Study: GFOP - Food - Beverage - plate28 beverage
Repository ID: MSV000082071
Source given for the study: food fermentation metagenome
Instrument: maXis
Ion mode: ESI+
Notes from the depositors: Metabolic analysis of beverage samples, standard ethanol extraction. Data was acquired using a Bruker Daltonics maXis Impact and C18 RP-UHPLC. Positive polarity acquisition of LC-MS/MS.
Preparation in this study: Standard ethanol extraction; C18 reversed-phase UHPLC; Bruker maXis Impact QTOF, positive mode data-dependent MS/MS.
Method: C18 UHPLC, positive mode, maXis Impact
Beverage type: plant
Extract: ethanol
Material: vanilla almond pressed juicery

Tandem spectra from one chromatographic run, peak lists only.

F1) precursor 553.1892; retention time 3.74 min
strong (>30%): 553.1887
medium (5-30%): 347.0945

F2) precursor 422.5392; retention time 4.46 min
strong (>30%): 130.9998 149.0116 167.0214 393.9693

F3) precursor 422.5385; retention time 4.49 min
strong (>30%): 131.0016 149.0113 167.0232
medium (5-30%): 112.9922

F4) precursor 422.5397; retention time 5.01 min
strong (>30%): 130.9999 149.0107
medium (5-30%): 167.0206 331.9524

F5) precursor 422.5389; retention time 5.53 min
strong (>30%): 131.0004 149.0114 167.0222
medium (5-30%): 331.9534

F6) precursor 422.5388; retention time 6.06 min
strong (>30%): 130.9996 149.0130 167.0217 393.9707

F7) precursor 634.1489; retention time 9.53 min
strong (>30%): 634.1481
medium (5-30%): 358.0651

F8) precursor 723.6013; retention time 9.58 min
strong (>30%): 723.6011

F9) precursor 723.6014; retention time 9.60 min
strong (>30%): 723.5999

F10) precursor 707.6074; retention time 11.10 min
strong (>30%): 707.6037
medium (5-30%): 705.5915

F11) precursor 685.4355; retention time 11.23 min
strong (>30%): 685.4352
medium (5-30%): 123.0411 384.3249 386.3484 683.5436

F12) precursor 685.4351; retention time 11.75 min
strong (>30%): 685.4354

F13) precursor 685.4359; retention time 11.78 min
strong (>30%): 685.4356

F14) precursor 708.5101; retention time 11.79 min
strong (>30%): 495.2650 551.3288 552.3344 607.3904 608.3965 663.4525 664.4553
medium (5-30%): 439.2034 440.2036 496.2681 553.3354 609.3959 665.4625 687.4713 708.5067
weak (<5%): 383.1458 497.2718 551.4273 663.3784 664.3948

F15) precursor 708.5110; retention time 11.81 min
strong (>30%): 495.2672 551.3281 552.3321 607.3917 608.3953 663.4531 664.4579
medium (5-30%): 439.2031 496.2697 553.3413 609.3991 665.4617
weak (<5%): 440.2026 553.2910 687.4669

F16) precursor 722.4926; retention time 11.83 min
strong (>30%): 685.4354
medium (5-30%): 495.2662 551.3291 607.3902 663.4548 686.4398
weak (<5%): 439.2032 496.2682 552.3341 553.3408 608.3906 664.4569 687.4420 703.4483

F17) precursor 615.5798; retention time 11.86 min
strong (>30%): 615.5811
weak (<5%): 613.5513

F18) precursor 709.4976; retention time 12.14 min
strong (>30%): 641.5131 642.5150
medium (5-30%): 607.3984 643.5136 706.4698

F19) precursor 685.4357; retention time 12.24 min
strong (>30%): 685.4354
weak (<5%): 685.6086

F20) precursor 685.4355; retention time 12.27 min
strong (>30%): 685.4363
weak (<5%): 685.3165

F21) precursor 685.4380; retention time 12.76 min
strong (>30%): 685.4368
medium (5-30%): 617.5161 618.5114
weak (<5%): 683.4628

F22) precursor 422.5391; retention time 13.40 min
strong (>30%): 131.0004 149.0113 167.0230
medium (5-30%): 317.4953
